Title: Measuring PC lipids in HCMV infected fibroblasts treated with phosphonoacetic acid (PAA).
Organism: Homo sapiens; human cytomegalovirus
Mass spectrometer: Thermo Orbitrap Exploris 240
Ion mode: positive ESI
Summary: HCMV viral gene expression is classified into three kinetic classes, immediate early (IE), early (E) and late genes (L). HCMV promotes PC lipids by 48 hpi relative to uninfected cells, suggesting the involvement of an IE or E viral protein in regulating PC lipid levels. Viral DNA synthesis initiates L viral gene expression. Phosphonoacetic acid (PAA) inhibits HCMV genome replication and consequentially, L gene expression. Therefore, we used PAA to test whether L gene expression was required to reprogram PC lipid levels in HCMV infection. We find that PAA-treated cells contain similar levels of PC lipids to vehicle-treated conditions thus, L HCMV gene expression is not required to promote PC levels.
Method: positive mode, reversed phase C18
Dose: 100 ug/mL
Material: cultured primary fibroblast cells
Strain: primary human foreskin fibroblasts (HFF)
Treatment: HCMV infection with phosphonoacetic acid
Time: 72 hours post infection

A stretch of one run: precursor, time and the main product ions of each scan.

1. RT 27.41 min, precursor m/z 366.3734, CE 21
366.373	100
284.295	9
203.085	7
198.870	1
103.900	1
95.112	1
69.898	1

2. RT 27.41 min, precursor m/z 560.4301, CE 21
424.895	29
288.922	20
284.237	18
280.751	17
263.001	17
203.085	100
170.154	63
158.964	54
88.005	19
84.057	16
83.989	18

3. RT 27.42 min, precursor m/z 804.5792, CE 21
414.269	100
413.266	97
301.141	4

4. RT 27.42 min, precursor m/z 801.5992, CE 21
549.986	15
489.247	14
488.842	16
413.265	71
411.251	45
255.298	17
203.085	100
121.964	13
87.877	16
86.891	16

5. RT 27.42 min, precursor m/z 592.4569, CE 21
556.148	83
259.899	100
191.816	86
136.005	87

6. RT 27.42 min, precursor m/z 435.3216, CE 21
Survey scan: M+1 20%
392.286	100
319.020	67
295.890	71
258.761	63
131.012	72
73.876	69

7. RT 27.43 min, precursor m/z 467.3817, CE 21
449.156	18
413.455	18
347.258	19
339.087	19
295.347	17
122.046	17
95.963	20
75.100	28
74.096	100
57.088	17

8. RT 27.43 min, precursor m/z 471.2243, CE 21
471.224	22
463.001	18
461.903	18
413.267	100
167.029	20
131.955	17
120.884	20
80.948	96

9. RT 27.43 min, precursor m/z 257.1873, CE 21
257.188	100
222.274	2
195.012	4
183.082	1
131.158	1
129.845	2
113.980	2
112.922	2

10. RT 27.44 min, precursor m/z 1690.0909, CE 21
1272.691	60
1265.684	74
1102.406	77
863.892	54
501.744	72
435.367	55
431.431	63
312.887	69
230.628	51
220.028	69
202.090	100
189.977	63

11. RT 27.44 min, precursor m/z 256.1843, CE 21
256.184	100
194.009	7

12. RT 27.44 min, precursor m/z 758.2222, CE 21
758.221	100
717.592	3
503.109	13
429.086	13
415.036	13
413.266	3
359.028	16
355.070	12
341.018	9
299.062	34
294.187	2
281.051	15
239.095	3
229.895	3
225.043	4
221.084	9
184.074	6
167.055	3
151.071	2
149.045	6
86.003	3

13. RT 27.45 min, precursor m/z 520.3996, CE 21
338.548	17
281.617	15
270.521	17
203.085	100
186.765	17
170.316	17
96.011	16
80.852	15
77.736	15
62.087	16
59.267	16
58.572	15
55.644	14

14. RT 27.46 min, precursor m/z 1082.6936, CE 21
942.370	12
802.015	12
788.483	52
732.417	100
731.414	50
730.294	43
729.490	12
729.292	27
676.354	68
675.353	37
620.292	61
619.289	49
564.230	71
563.227	72
219.175	21
189.769	11
163.112	14
146.127	13

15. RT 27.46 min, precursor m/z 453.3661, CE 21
408.871	14
189.127	14
176.845	13
114.973	12
92.105	14
81.112	13
76.892	13
61.084	28
60.081	100

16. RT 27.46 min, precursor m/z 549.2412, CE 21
549.238	18
413.267	100
211.764	19
169.994	20

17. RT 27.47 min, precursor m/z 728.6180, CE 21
551.353	100
387.826	86
361.129	92
358.847	92
287.933	90
198.762	91
143.993	94

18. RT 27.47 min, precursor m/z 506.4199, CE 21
270.800	35
200.912	34
116.107	100
102.128	65

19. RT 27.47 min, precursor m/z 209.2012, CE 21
209.201	100
167.034	5
149.023	31

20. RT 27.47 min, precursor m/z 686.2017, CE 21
686.203	100
641.160	6
503.185	7
496.141	6
431.087	23
429.088	8
359.028	12
356.071	7
355.069	16
226.042	6
141.105	6

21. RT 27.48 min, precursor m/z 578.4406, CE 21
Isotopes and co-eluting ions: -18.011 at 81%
266.023	100
170.055	100
163.035	84
78.032	86
63.889	86

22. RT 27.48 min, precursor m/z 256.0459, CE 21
256.046	100
194.009	60
88.076	10

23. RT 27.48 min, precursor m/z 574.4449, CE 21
563.563	86
524.057	78
318.208	74
290.983	73
194.859	68
190.775	100
184.171	69

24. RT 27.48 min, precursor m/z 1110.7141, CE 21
953.633	100
578.999	100
534.507	94
379.877	100
327.994	87
184.781	89
146.901	98

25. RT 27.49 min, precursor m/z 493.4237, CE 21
103.131	21
102.128	100
85.101	4

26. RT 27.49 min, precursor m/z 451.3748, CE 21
392.287	5
61.084	13
60.081	100

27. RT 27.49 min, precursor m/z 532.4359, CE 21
480.025	10
454.882	10
413.265	31
142.122	100
67.978	8

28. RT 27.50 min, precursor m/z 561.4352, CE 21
465.167	30
372.434	28
347.954	38
213.927	29
191.887	36
158.964	100
93.009	32

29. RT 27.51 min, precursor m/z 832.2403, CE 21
832.241	100
737.718	5
618.863	5
441.298	7
415.037	8
413.264	14
355.070	60
351.057	5
341.106	5
299.062	15
281.051	14
239.094	7
221.084	9
149.045	8

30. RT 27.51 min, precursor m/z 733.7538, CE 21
521.038	34
362.123	32
322.877	34
184.073	100
152.002	29
113.858	34
89.001	29
77.055	33

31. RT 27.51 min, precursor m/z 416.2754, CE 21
416.275	100
334.354	6
333.988	6
134.169	5
103.952	6

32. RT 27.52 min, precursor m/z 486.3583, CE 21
246.203	94
222.434	91
111.507	84
101.183	100
82.321	90
63.701	96
55.167	91
51.850	89

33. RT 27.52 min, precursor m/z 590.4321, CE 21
590.433	26
203.086	21
161.101	4
102.128	100

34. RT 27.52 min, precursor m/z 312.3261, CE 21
312.326	100
203.085	4
141.897	1

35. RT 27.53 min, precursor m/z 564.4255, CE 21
437.508	89
418.107	88
339.368	92
201.819	91
67.969	100

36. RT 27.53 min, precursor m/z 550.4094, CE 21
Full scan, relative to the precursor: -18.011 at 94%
509.978	78
471.556	73
450.371	71
433.886	67
414.270	100
338.117	83
239.095	80
221.961	89
98.882	71

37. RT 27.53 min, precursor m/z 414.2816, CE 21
302.144	100
301.141	47
189.016	14
171.005	11

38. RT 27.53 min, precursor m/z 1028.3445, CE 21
870.438	99
648.801	99
490.243	88
478.956	98
340.348	98
172.869	100
146.986	89
133.049	98
129.927	84

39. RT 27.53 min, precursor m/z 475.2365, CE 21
475.237	57
442.458	16
353.126	25
335.117	81
332.892	15
275.716	16
203.086	100
106.016	14
106.012	17
69.954	16

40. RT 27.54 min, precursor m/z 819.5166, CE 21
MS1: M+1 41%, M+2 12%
631.315	10
461.089	11
437.149	9
429.239	100
413.265	18
178.059	11
122.037	10
